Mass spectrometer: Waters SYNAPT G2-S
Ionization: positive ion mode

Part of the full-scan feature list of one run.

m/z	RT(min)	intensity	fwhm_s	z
912.747	11.08	6.7e2	11	-
338.342	11.08	6.4e2	25	-
628.900	11.08	6.2e2	31	-
817.714	11.08	5.9e2	9	-
170.096	11.10	2.5e3	218	-
356.189	11.10	2.0e3	4	-
393.217	11.10	1.9e3	7	-
847.698	11.10	1.2e3	44	-
747.550	11.10	1.1e3	88	-
561.487	11.10	8.0e2	48	-
937.737	11.10	7.8e2	12	-
234.171	11.10	7.8e2	32	-
429.088	11.10	7.2e2	31	-
1153.281	11.10	6.7e2	9	-
851.787	11.10	6.5e2	11	-
680.412	11.12	1.1e3	45	-
255.134	11.12	7.7e2	44	-
885.782	11.12	6.8e2	34	-
659.981	11.12	6.8e2	34	-
867.686	11.12	6.7e2	18	-
114.103	11.13	1.9e3	219	-
830.725	11.13	1.9e3	189	1
165.077	11.13	1.9e3	214	-
193.126	11.13	8.6e2	99	-
844.740	11.13	8.4e2	66	-
178.096	11.13	8.2e2	5	-
862.783	11.13	7.8e2	40	-
141.114	11.13	7.7e2	30	-
244.130	11.13	7.4e2	20	-
799.676	11.13	7.2e2	37	-
789.633	11.13	6.8e2	31	-
681.994	11.13	6.6e2	19	-
731.578	11.13	6.5e2	14	-
176.119	11.15	3.0e3	7	-
177.092	11.15	2.8e3	7	-
883.766	11.15	2.0e3	212	-
576.505	11.15	1.3e3	213	-
150.066	11.15	1.1e3	211	-
191.109	11.15	1.1e3	30	-
192.088	11.15	7.7e2	41	-
875.788	11.15	7.0e2	19	-
917.701	11.15	6.9e2	11	-
259.166	11.15	6.4e2	12	-
150.088	11.17	1.2e3	6	-
179.063	11.17	9.5e2	221	-
183.124	11.17	8.5e2	45	-
156.113	11.17	8.0e2	25	-
913.765	11.17	7.6e2	12	-
357.147	11.17	7.0e2	17	-
123.076	11.17	7.0e2	31	-
1170.252	11.19	1.2e3	169	-
901.736	11.19	9.2e2	49	-
201.112	11.19	7.9e2	56	-
617.930	11.19	7.8e2	58	-
768.471	11.21	2.5e3	6	-
758.005	11.21	1.8e3	4	-
669.947	11.21	1.7e3	48	-
910.786	11.21	7.2e2	26	-
920.720	11.21	7.0e2	12	-
738.469	11.23	2.5e3	5	2
796.737	11.23	1.4e3	194	1
833.685	11.23	1.2e3	58	-
874.783	11.23	1.1e3	207	-
580.536	11.23	9.4e2	211	-
637.465	11.23	9.0e2	65	-
887.733	11.23	9.0e2	18	-
566.521	11.25	1.2e3	213	-
591.533	11.25	1.2e3	215	-
639.943	11.25	1.1e3	61	-
705.977	11.25	1.1e3	9	2
911.714	11.25	8.8e2	43	-
1171.252	11.25	8.5e2	78	-
702.991	11.26	1.4e3	4	2
893.700	11.26	7.2e2	44	-
680.979	11.28	2.0e3	5	2
605.547	11.28	1.7e3	212	-
691.444	11.28	1.4e3	4	-
684.471	11.28	1.0e3	6	-
139.050	11.28	8.1e2	52	-
247.130	11.28	7.1e2	27	-
658.965	11.30	3.0e3	5	2
604.537	11.30	2.2e3	213	-
662.458	11.30	1.1e3	66	-
385.235	11.31	2.8e3	6	-
647.416	11.31	2.0e3	5	-
639.428	11.31	1.9e3	5	-
836.767	11.31	1.1e3	202	-
589.517	11.31	1.0e3	102	-
849.771	11.31	9.3e2	208	-
339.288	11.31	8.4e2	60	-
103.956	11.34	2.8e3	221	-
617.417	11.34	2.0e3	7	-
100.510	11.34	1.2e3	51	-
850.782	11.34	1.1e3	207	-
595.402	11.36	1.7e3	4	-
595.911	11.36	1.4e3	6	-
618.429	11.36	9.9e2	7	-
553.509	11.36	8.8e2	96	-
570.912	11.37	2.7e3	5	2
208.119	11.37	1.2e3	213	-
